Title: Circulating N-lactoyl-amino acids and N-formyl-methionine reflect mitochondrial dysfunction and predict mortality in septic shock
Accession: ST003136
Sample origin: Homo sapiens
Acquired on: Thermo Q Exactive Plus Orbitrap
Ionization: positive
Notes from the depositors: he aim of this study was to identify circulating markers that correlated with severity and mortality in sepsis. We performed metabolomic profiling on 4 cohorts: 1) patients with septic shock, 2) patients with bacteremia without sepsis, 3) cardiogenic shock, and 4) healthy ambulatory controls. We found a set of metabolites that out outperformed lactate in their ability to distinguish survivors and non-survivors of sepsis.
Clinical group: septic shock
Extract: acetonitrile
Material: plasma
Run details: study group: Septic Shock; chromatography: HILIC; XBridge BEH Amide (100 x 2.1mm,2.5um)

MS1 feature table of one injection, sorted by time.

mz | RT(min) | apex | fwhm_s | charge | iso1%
101.035 | 2.15 | 1.3e5 | 11 | - | -
658.287 | 2.15 | 1.3e5 | 19 | - | -
308.124 | 2.15 | 1.2e5 | 8 | - | -
508.791 | 2.15 | 1.1e5 | 11 | - | -
506.793 | 2.15 | 1.1e5 | 12 | - | -
484.092 | 2.15 | 9.9e4 | 17 | - | -
564.404 | 2.15 | 9.8e4 | 14 | - | -
72.488 | 2.15 | 9.7e4 | 22 | - | -
395.190 | 2.15 | 9.1e4 | 10 | - | -
70.065 | 2.15 | 7.5e4 | 10 | - | -
478.197 | 2.15 | 6.7e4 | 18 | - | -
880.589 | 2.15 | 6.6e4 | 8 | - | -
462.202 | 2.15 | 6.3e4 | 18 | - | -
225.064 | 2.17 | 9.5e5 | 12 | 1 | 12
696.437 | 2.17 | 5.8e5 | 23 | - | -
568.339 | 2.17 | 2.1e5 | 23 | 1 | 28
274.118 | 2.17 | 1.6e5 | 13 | - | -
445.288 | 2.17 | 7.9e4 | 17 | - | -
528.309 | 2.17 | 7.8e4 | 26 | - | -
87.044 | 2.17 | 7.7e4 | 12 | - | -
164.074 | 2.17 | 7.2e4 | 8 | - | -
135.080 | 2.17 | 5.7e4 | 62 | - | -
341.252 | 2.17 | 5.4e4 | 13 | - | -
350.070 | 2.19 | 2.2e5 | 26 | 1 | 27
204.134 | 2.19 | 1.7e5 | 18 | - | -
153.059 | 2.19 | 1.5e5 | 8 | - | -
187.099 | 2.19 | 8.0e4 | 11 | - | -
543.326 | 2.19 | 7.5e4 | 23 | - | -
96.081 | 2.19 | 7.1e4 | 16 | - | -
158.056 | 2.19 | 7.0e4 | 15 | - | -
194.093 | 2.19 | 6.8e4 | 8 | - | -
277.036 | 2.19 | 5.0e4 | 7 | - | -
124.076 | 2.21 | 4.6e5 | 17 | - | -
86.060 | 2.21 | 3.3e5 | 14 | - | -
543.129 | 2.21 | 3.2e5 | 22 | - | -
430.064 | 2.21 | 2.6e5 | 22 | - | -
545.126 | 2.21 | 2.4e5 | 20 | 1 | 31
401.262 | 2.21 | 2.3e5 | 24 | 2 | 55
379.750 | 2.21 | 2.1e5 | 19 | - | -
312.888 | 2.21 | 1.4e5 | 12 | - | -
194.104 | 2.21 | 1.0e5 | 12 | - | -
570.355 | 2.21 | 1.0e5 | 26 | - | -
243.134 | 2.21 | 8.4e4 | 33 | - | -
469.312 | 2.21 | 6.1e4 | 21 | - | -
385.083 | 2.21 | 5.7e4 | 7 | - | -
123.047 | 2.21 | 5.7e4 | 8 | - | -
153.129 | 2.21 | 4.1e4 | 11 | - | -
489.314 | 2.21 | 3.5e4 | 10 | - | -
525.374 | 2.23 | 9.5e5 | 29 | - | -
544.339 | 2.23 | 8.2e5 | 28 | 1 | 35
167.074 | 2.23 | 2.4e5 | 12 | - | -
211.108 | 2.23 | 1.2e5 | 11 | - | -
153.071 | 2.23 | 1.2e5 | 16 | - | -
550.082 | 2.23 | 7.2e4 | 17 | - | -
214.119 | 2.23 | 5.7e4 | 11 | - | -
130.159 | 2.25 | 7.5e5 | 15 | 1 | 10
546.355 | 2.25 | 5.1e5 | 26 | 1 | 32
154.063 | 2.25 | 1.7e5 | 13 | - | -
495.327 | 2.25 | 1.5e5 | 27 | - | -
212.165 | 2.25 | 1.0e5 | 16 | - | -
330.264 | 2.25 | 9.3e4 | 19 | - | -
741.466 | 2.25 | 6.5e4 | 11 | - | -
574.317 | 2.25 | 5.8e4 | 15 | - | -
849.772 | 2.25 | 5.6e4 | 14 | - | -
169.170 | 2.25 | 5.3e4 | 16 | - | -
531.110 | 2.25 | 4.1e4 | 16 | - | -
482.324 | 2.27 | 3.4e5 | 26 | - | -
542.322 | 2.27 | 2.4e5 | 22 | - | -
340.248 | 2.27 | 2.4e5 | 19 | - | -
450.051 | 2.27 | 1.6e5 | 22 | 1 | 19
285.181 | 2.27 | 1.2e5 | 19 | - | -
548.085 | 2.27 | 1.1e5 | 23 | - | -
905.835 | 2.27 | 6.2e4 | 16 | - | -
318.254 | 2.27 | 5.7e4 | 20 | - | -
412.306 | 2.27 | 5.5e4 | 20 | - | -
140.871 | 2.27 | 4.9e4 | 15 | - | -
202.994 | 2.27 | 4.0e4 | 15 | - | -
562.327 | 2.27 | 3.5e4 | 7 | - | -
121.028 | 2.27 | 3.5e4 | 17 | - | -
328.248 | 2.29 | 6.3e5 | 26 | 1 | 20
226.099 | 2.29 | 3.0e5 | 9 | - | -
510.355 | 2.29 | 1.7e5 | 28 | - | -
482.360 | 2.29 | 1.2e5 | 22 | 1 | 23
123.092 | 2.29 | 9.7e4 | 15 | - | -
230.175 | 2.29 | 9.1e4 | 16 | - | -
142.869 | 2.29 | 6.2e4 | 16 | - | -
878.698 | 2.29 | 5.8e4 | 15 | - | -
915.811 | 2.29 | 5.7e4 | 16 | - | -
471.197 | 2.29 | 4.5e4 | 11 | - | -
917.826 | 2.29 | 4.3e4 | 20 | - | -
928.831 | 2.29 | 4.0e4 | 10 | - | -
282.191 | 2.29 | 3.9e4 | 7 | - | -
130.086 | 2.31 | 7.0e5 | 14 | 1 | 6
177.066 | 2.31 | 4.7e5 | 14 | 1 | 12
124.897 | 2.31 | 2.1e5 | 21 | - | -
126.895 | 2.31 | 2.0e5 | 21 | - | -
177.112 | 2.31 | 1.2e5 | 15 | - | -
503.295 | 2.31 | 9.5e4 | 17 | - | -
108.044 | 2.31 | 9.1e4 | 11 | - | -
240.114 | 2.31 | 8.4e4 | 11 | - | -
230.140 | 2.31 | 6.4e4 | 65 | - | -
622.228 | 2.31 | 5.8e4 | 12 | - | -
224.067 | 2.31 | 5.4e4 | 9 | - | -
196.061 | 2.31 | 5.1e4 | 11 | - | -
141.102 | 2.31 | 5.0e4 | 10 | - | -
486.122 | 2.31 | 4.6e4 | 13 | - | -
496.388 | 2.31 | 4.5e4 | 10 | - | -
807.572 | 2.31 | 3.2e4 | 13 | - | -
154.050 | 2.33 | 9.4e5 | 11 | 1 | 8
241.093 | 2.33 | 3.2e5 | 12 | - | -
259.177 | 2.33 | 2.1e5 | 13 | 1 | 14
223.105 | 2.33 | 1.1e5 | 25 | - | -
238.107 | 2.33 | 7.9e4 | 21 | - | -
620.230 | 2.33 | 5.4e4 | 12 | - | -
501.091 | 2.33 | 5.2e4 | 22 | - | -
279.170 | 2.33 | 5.1e4 | 14 | - | -
189.123 | 2.33 | 4.7e4 | 9 | - | -
94.065 | 2.33 | 3.6e4 | 11 | - | -
279.123 | 2.33 | 3.5e4 | 10 | - | -
160.097 | 2.35 | 1.2e6 | 11 | 1 | 7
218.150 | 2.35 | 1.5e5 | 13 | - | -
554.393 | 2.35 | 9.3e4 | 15 | 1 | 27
496.302 | 2.35 | 9.2e4 | 6 | - | -
496.310 | 2.35 | 8.8e4 | 5 | - | -
246.181 | 2.35 | 8.6e4 | 12 | - | -
483.989 | 2.35 | 5.5e4 | 13 | - | -
246.010 | 2.35 | 3.4e4 | 6 | - | -
314.225 | 2.38 | 5.5e4 | 18 | - | -
392.287 | 2.38 | 3.6e4 | 54 | - | -
200.005 | 2.38 | 3.3e4 | 14 | - | -
518.322 | 2.40 | 1.2e6 | 22 | 1 | 27
317.252 | 2.40 | 5.0e5 | 23 | - | -
502.293 | 2.40 | 3.2e5 | 25 | - | -
454.293 | 2.40 | 2.6e5 | 27 | 1 | 24
534.295 | 2.40 | 2.4e5 | 20 | 1 | 26
268.109 | 2.40 | 2.4e5 | 8 | - | -
468.308 | 2.40 | 2.3e5 | 26 | - | -
145.061 | 2.40 | 2.0e5 | 10 | - | -
307.029 | 2.40 | 1.6e5 | 27 | - | -
104.107 | 2.40 | 1.3e5 | 32 | - | -
309.026 | 2.40 | 1.0e5 | 32 | - | -
483.327 | 2.40 | 9.9e4 | 27 | - | -
115.050 | 2.40 | 9.8e4 | 21 | - | -
191.022 | 2.40 | 9.6e4 | 9 | - | -
119.086 | 2.40 | 9.2e4 | 16 | - | -
488.983 | 2.40 | 8.8e4 | 10 | - | -
547.036 | 2.40 | 8.6e4 | 8 | - | -
162.055 | 2.40 | 7.9e4 | 17 | - | -
147.003 | 2.40 | 7.5e4 | 10 | - | -
194.081 | 2.40 | 7.4e4 | 15 | - | -
141.066 | 2.40 | 7.3e4 | 11 | - | -
172.097 | 2.40 | 7.3e4 | 16 | - | -
263.075 | 2.40 | 7.2e4 | 11 | - | -
483.061 | 2.40 | 6.9e4 | 21 | - | -
103.087 | 2.40 | 5.4e4 | 10 | - | -
524.275 | 2.40 | 4.9e4 | 13 | - | -
490.981 | 2.40 | 4.7e4 | 9 | - | -
130.065 | 2.40 | 4.5e4 | 15 | - | -
159.970 | 2.40 | 4.4e4 | 15 | - | -
549.034 | 2.40 | 4.0e4 | 8 | - | -
542.042 | 2.40 | 3.8e4 | 6 | - | -
176.071 | 2.40 | 3.3e4 | 13 | - | -
252.150 | 2.42 | 4.1e5 | 12 | 1 | 15
478.293 | 2.42 | 3.4e5 | 25 | 1 | 28
338.232 | 2.42 | 3.2e5 | 23 | 1 | 21
279.101 | 2.42 | 2.8e5 | 17 | 1 | 10
200.997 | 2.42 | 2.8e5 | 57 | - | -
480.309 | 2.42 | 2.3e5 | 25 | - | -
149.023 | 2.42 | 2.2e5 | 229 | - | -
500.087 | 2.42 | 2.1e5 | 21 | - | -
146.980 | 2.42 | 1.9e5 | 11 | - | -
505.043 | 2.42 | 1.5e5 | 16 | 1 | 27
386.290 | 2.42 | 1.4e5 | 29 | 1 | 30
302.233 | 2.42 | 1.4e5 | 23 | - | -
502.084 | 2.42 | 1.2e5 | 26 | 1 | 25
152.028 | 2.42 | 1.1e5 | 8 | - | -
151.062 | 2.42 | 8.6e4 | 11 | - | -
384.274 | 2.42 | 7.9e4 | 24 | - | -
500.275 | 2.42 | 7.2e4 | 20 | - | -
317.056 | 2.42 | 6.8e4 | 64 | - | -
274.184 | 2.42 | 6.7e4 | 16 | - | -
388.306 | 2.42 | 5.6e4 | 25 | - | -
251.077 | 2.42 | 5.5e4 | 9 | - | -
516.305 | 2.42 | 5.5e4 | 13 | - | -
134.081 | 2.42 | 5.4e4 | 11 | - | -
217.130 | 2.42 | 5.3e4 | 8 | - | -
112.051 | 2.42 | 4.9e4 | 11 | - | -
137.046 | 2.42 | 4.5e4 | 9 | - | -
235.174 | 2.42 | 4.3e4 | 10 | - | -
95.024 | 2.42 | 4.2e4 | 15 | - | -
147.077 | 2.42 | 4.1e4 | 8 | - | -
129.066 | 2.44 | 2.0e5 | 10 | - | -
104.992 | 2.44 | 1.6e5 | 20 | - | -
181.058 | 2.44 | 1.4e5 | 13 | - | -
199.094 | 2.44 | 7.7e4 | 14 | - | -
128.071 | 2.44 | 6.9e4 | 38 | - | -
185.092 | 2.44 | 6.4e4 | 9 | - | -
262.130 | 2.44 | 6.4e4 | 9 | - | -
148.982 | 2.44 | 5.2e4 | 7 | - | -
301.083 | 2.44 | 4.9e4 | 19 | - | -
251.103 | 2.44 | 4.5e4 | 14 | - | -
168.066 | 2.44 | 4.3e4 | 12 | - | -
240.024 | 2.44 | 3.7e4 | 9 | - | -
174.185 | 2.44 | 3.7e4 | 15 | - | -
145.097 | 2.46 | 1.5e5 | 10 | - | -
109.032 | 2.46 | 1.2e5 | 8 | - | -
269.117 | 2.46 | 4.9e4 | 8 | - | -
197.033 | 2.46 | 4.3e4 | 10 | - | -
328.178 | 2.48 | 2.9e5 | 8 | 1 | 13
129.102 | 2.48 | 5.4e4 | 12 | - | -
292.107 | 2.50 | 6.1e5 | 9 | 1 | 12
308.081 | 2.50 | 3.3e5 | 9 | 1 | 13
184.108 | 2.53 | 7.8e5 | 18 | 1 | 8
155.154 | 2.53 | 6.0e4 | 19 | - | -
350.091 | 2.53 | 4.9e4 | 24 | - | -
879.741 | 2.53 | 4.8e4 | 29 | 1 | 51
167.079 | 2.55 | 3.6e5 | 9 | 1 | 7
172.040 | 2.57 | 1.1e6 | 4 | 1 | 9
288.119 | 2.57 | 1.9e5 | 13 | 1 | 15
336.217 | 2.57 | 1.3e5 | 20 | 1 | 20
334.117 | 2.57 | 1.2e5 | 23 | - | -
310.101 | 2.57 | 1.0e5 | 11 | - | -
265.116 | 2.57 | 6.3e4 | 41 | - | -
158.093 | 2.59 | 7.2e5 | 10 | 1 | 7
312.217 | 2.59 | 5.2e5 | 22 | 1 | 21
102.066 | 2.59 | 3.5e5 | 11 | 1 | 4
230.114 | 2.59 | 2.7e5 | 11 | 1 | 10
111.020 | 2.59 | 1.2e5 | 11 | - | -
273.121 | 2.59 | 8.5e4 | 13 | - | -
140.068 | 2.59 | 7.8e4 | 18 | - | -
218.007 | 2.59 | 7.1e4 | 19 | - | -
305.157 | 2.59 | 5.7e4 | 11 | - | -
330.228 | 2.59 | 5.5e4 | 22 | - | -
881.756 | 2.59 | 5.2e4 | 28 | 1 | 61
85.028 | 2.59 | 4.9e4 | 25 | - | -
112.018 | 2.59 | 4.7e4 | 11 | - | -
897.731 | 2.59 | 3.5e4 | 26 | 1 | 58
122.069 | 2.59 | 3.3e4 | 11 | - | -
895.715 | 2.59 | 3.2e4 | 26 | 1 | 83
116.071 | 2.61 | 9.8e5 | 5 | - | -
127.087 | 2.61 | 3.0e5 | 10 | 1 | 6
238.141 | 2.61 | 7.9e4 | 19 | - | -
234.043 | 2.61 | 5.3e4 | 13 | - | -
188.014 | 2.63 | 8.9e4 | 10 | - | -
140.082 | 2.63 | 5.8e4 | 14 | - | -
86.060 | 2.65 | 5.2e5 | 15 | 1 | 6
132.048 | 2.65 | 3.3e4 | 11 | - | -
150.058 | 2.67 | 4.6e5 | 14 | - | -
98.060 | 2.67 | 8.0e4 | 15 | - | -
211.119 | 2.67 | 7.6e4 | 13 | - | -
123.941 | 2.67 | 6.4e4 | 33 | - | -
208.112 | 2.67 | 6.2e4 | 13 | - | -
90.037 | 2.67 | 4.5e4 | 14 | - | -
291.251 | 2.72 | 5.3e4 | 22 | - | -
167.093 | 2.74 | 3.2e5 | 14 | 1 | 10
128.954 | 2.74 | 2.3e5 | 37 | - | -
358.259 | 2.74 | 1.3e5 | 29 | - | -
450.321 | 2.74 | 1.2e5 | 37 | 1 | 30
432.311 | 2.74 | 1.2e5 | 37 | 1 | 32
300.217 | 2.74 | 1.0e5 | 22 | 1 | 17
267.078 | 2.74 | 8.2e4 | 11 | - | -
472.303 | 2.74 | 8.0e4 | 36 | 1 | 31
85.028 | 2.74 | 7.9e4 | 9 | - | -
414.300 | 2.74 | 7.7e4 | 37 | 1 | 28
245.095 | 2.74 | 6.7e4 | 10 | - | -
152.949 | 2.74 | 5.6e4 | 36 | - | -
158.081 | 2.74 | 4.8e4 | 13 | - | -
257.101 | 2.74 | 4.4e4 | 13 | - | -
235.119 | 2.76 | 1.7e5 | 13 | 1 | 12
142.061 | 2.76 | 1.3e5 | 11 | - | -
230.015 | 2.76 | 1.0e5 | 23 | - | -
144.928 | 2.76 | 9.1e4 | 25 | - | -
198.149 | 2.76 | 7.1e4 | 20 | - | -
248.168 | 2.76 | 3.7e4 | 19 | - | -
314.992 | 2.78 | 4.6e4 | 18 | - | -
128.082 | 2.80 | 2.8e5 | 10 | - | -
102.055 | 2.80 | 2.4e5 | 10 | - | -
212.103 | 2.80 | 4.6e4 | 11 | - | -
216.160 | 2.80 | 4.2e4 | 19 | - | -
291.223 | 2.82 | 9.6e4 | 22 | - | -
291.253 | 2.82 | 7.8e4 | 14 | - | -
137.032 | 2.82 | 7.1e4 | 11 | - | -
234.085 | 2.82 | 3.7e4 | 11 | - | -
174.087 | 2.84 | 2.3e5 | 13 | 1 | 11
167.074 | 2.84 | 4.0e4 | 10 | - | -
115.050 | 2.86 | 2.0e5 | 13 | - | -
196.069 | 2.86 | 1.7e5 | 13 | - | -
199.048 | 2.86 | 1.5e5 | 11 | - | -
135.997 | 2.86 | 1.2e5 | 15 | - | -
137.046 | 2.86 | 1.2e5 | 14 | - | -
309.007 | 2.86 | 5.8e4 | 13 | - | -
290.230 | 2.86 | 5.2e4 | 18 | - | -
148.961 | 2.86 | 3.2e4 | 20 | - | -
229.144 | 2.86 | 3.2e4 | 18 | - | -
161.092 | 2.89 | 3.7e5 | 10 | 1 | 6
132.987 | 2.89 | 3.4e5 | 14 | 1 | 5
224.029 | 2.89 | 2.7e5 | 18 | 1 | 11
107.967 | 2.89 | 2.3e5 | 36 | - | -
271.165 | 2.89 | 2.0e5 | 33 | 1 | 14
360.274 | 2.89 | 9.9e4 | 27 | - | -
139.988 | 2.89 | 9.9e4 | 24 | - | -
240.003 | 2.89 | 5.8e4 | 14 | - | -
100.039 | 2.89 | 4.6e4 | 15 | - | -
226.996 | 2.89 | 4.0e4 | 18 | - | -
105.066 | 2.89 | 3.5e4 | 9 | - | -
119.082 | 2.89 | 3.5e4 | 10 | - | -
330.130 | 2.91 | 3.9e4 | 11 | - | -
105.034 | 2.93 | 2.5e5 | 20 | - | -
141.983 | 2.93 | 3.6e4 | 25 | - | -
273.095 | 2.93 | 3.6e4 | 14 | - | -
170.092 | 2.95 | 2.9e5 | 19 | 1 | 8
137.071 | 2.95 | 1.9e5 | 31 | - | -
200.103 | 2.95 | 8.0e4 | 25 | - | -
197.084 | 2.95 | 6.6e4 | 9 | - | -
334.125 | 2.95 | 4.7e4 | 11 | - | -
245.186 | 2.95 | 4.4e4 | 24 | - | -
166.072 | 2.97 | 2.0e5 | 11 | - | -
173.079 | 2.97 | 2.0e5 | 10 | - | -
280.109 | 2.97 | 6.9e4 | 17 | 1 | 23
215.070 | 2.97 | 6.1e4 | 9 | - | -
356.243 | 2.97 | 3.2e4 | 46 | - | -
286.104 | 2.99 | 3.9e5 | 11 | 1 | 12
384.168 | 2.99 | 3.6e5 | 17 | - | -
324.059 | 2.99 | 3.5e5 | 10 | 1 | 12
364.070 | 2.99 | 2.9e5 | 13 | 1 | 14
141.139 | 2.99 | 1.8e5 | 11 | - | -
372.176 | 2.99 | 1.6e5 | 15 | - | -
293.147 | 2.99 | 7.5e4 | 28 | - | -
144.077 | 2.99 | 6.2e4 | 11 | - | -
279.158 | 2.99 | 5.7e4 | 30 | - | -
151.062 | 3.01 | 8.9e5 | 11 | 1 | 7
308.085 | 3.01 | 6.9e5 | 10 | 1 | 13
305.086 | 3.01 | 6.6e5 | 11 | 1 | 13
154.061 | 3.01 | 5.8e5 | 11 | 1 | 6
283.104 | 3.01 | 3.9e5 | 11 | - | -
108.081 | 3.01 | 3.4e5 | 8 | 1 | 7
341.157 | 3.01 | 2.7e5 | 10 | 1 | 14
321.060 | 3.01 | 2.2e5 | 11 | 1 | 11
136.062 | 3.01 | 2.0e5 | 11 | - | -
479.229 | 3.01 | 1.2e5 | 32 | - | -
359.124 | 3.01 | 1.0e5 | 41 | - | -
288.088 | 3.01 | 4.3e4 | 39 | - | -
344.156 | 3.01 | 3.7e4 | 10 | - | -
433.188 | 3.01 | 3.4e4 | 5 | - | -
190.972 | 3.03 | 5.1e4 | 18 | - | -
198.088 | 3.03 | 3.2e4 | 14 | - | -
121.065 | 3.06 | 1.5e5 | 14 | - | -
105.070 | 3.06 | 4.1e4 | 6 | - | -
143.082 | 3.08 | 1.2e6 | 13 | 1 | 6
312.217 | 3.08 | 5.6e5 | 15 | - | -
262.012 | 3.08 | 3.7e5 | 14 | 1 | 9
174.998 | 3.08 | 3.3e5 | 19 | 1 | 5
256.300 | 3.08 | 1.5e5 | 115 | - | -
201.022 | 3.08 | 1.2e5 | 13 | - | -
240.030 | 3.08 | 9.9e4 | 14 | - | -
246.108 | 3.08 | 7.7e4 | 10 | - | -
277.986 | 3.08 | 7.4e4 | 14 | - | -
201.135 | 3.08 | 5.4e4 | 9 | - | -
386.124 | 3.08 | 4.9e4 | 22 | - | -
500.179 | 3.08 | 3.6e4 | 10 | - | -
321.976 | 3.08 | 3.5e4 | 13 | - | -
277.127 | 3.08 | 3.2e4 | 9 | - | -
175.002 | 3.10 | 1.1e6 | 6 | 1 | 5
199.001 | 3.10 | 5.7e5 | 26 | - | -
200.997 | 3.10 | 2.3e5 | 28 | - | -
104.992 | 3.10 | 2.0e5 | 16 | - | -
174.103 | 3.10 | 1.6e5 | 7 | - | -
181.010 | 3.10 | 1.6e5 | 5 | - | -
200.054 | 3.10 | 1.3e5 | 6 | - | -
308.183 | 3.10 | 1.2e5 | 10 | - | -
157.975 | 3.10 | 9.3e4 | 26 | - | -
160.025 | 3.10 | 7.2e4 | 5 | - | -
484.135 | 3.10 | 6.8e4 | 5 | - | -
261.094 | 3.10 | 6.3e4 | 7 | - | -
259.075 | 3.10 | 4.9e4 | 9 | - | -
314.147 | 3.10 | 4.8e4 | 62 | - | -
169.059 | 3.10 | 4.2e4 | 9 | - | -
286.180 | 3.10 | 3.2e4 | 6 | - | -
295.066 | 3.12 | 4.9e5 | 5 | - | -
528.161 | 3.12 | 2.5e5 | 6 | 1 | 22
80.948 | 3.12 | 1.7e5 | 36 | - | -
159.970 | 3.12 | 4.1e4 | 22 | - | -
213.160 | 3.12 | 3.8e4 | 30 | - | -
371.172 | 3.14 | 9.7e5 | 16 | - | -
138.043 | 3.14 | 5.1e5 | 5 | - | -
408.097 | 3.14 | 4.1e5 | 6 | 1 | 15
414.104 | 3.14 | 2.1e5 | 5 | - | -
226.069 | 3.14 | 1.7e5 | 5 | - | -
357.193 | 3.14 | 7.4e4 | 4 | - | -
188.176 | 3.14 | 7.2e4 | 51 | - | -
606.131 | 3.14 | 5.7e4 | 5 | - | -
110.071 | 3.14 | 5.0e4 | 56 | - | -
162.998 | 3.14 | 4.7e4 | 18 | - | -
126.066 | 3.14 | 4.5e4 | 15 | - | -
282.982 | 3.14 | 3.2e4 | 10 | - | -
343.141 | 3.16 | 1.1e6 | 19 | 1 | 13
257.113 | 3.16 | 1.1e6 | 8 | 1 | 9
182.104 | 3.16 | 9.0e5 | 6 | - | -
415.198 | 3.16 | 8.9e5 | 6 | 1 | 20
273.084 | 3.16 | 6.7e5 | 5 | - | -
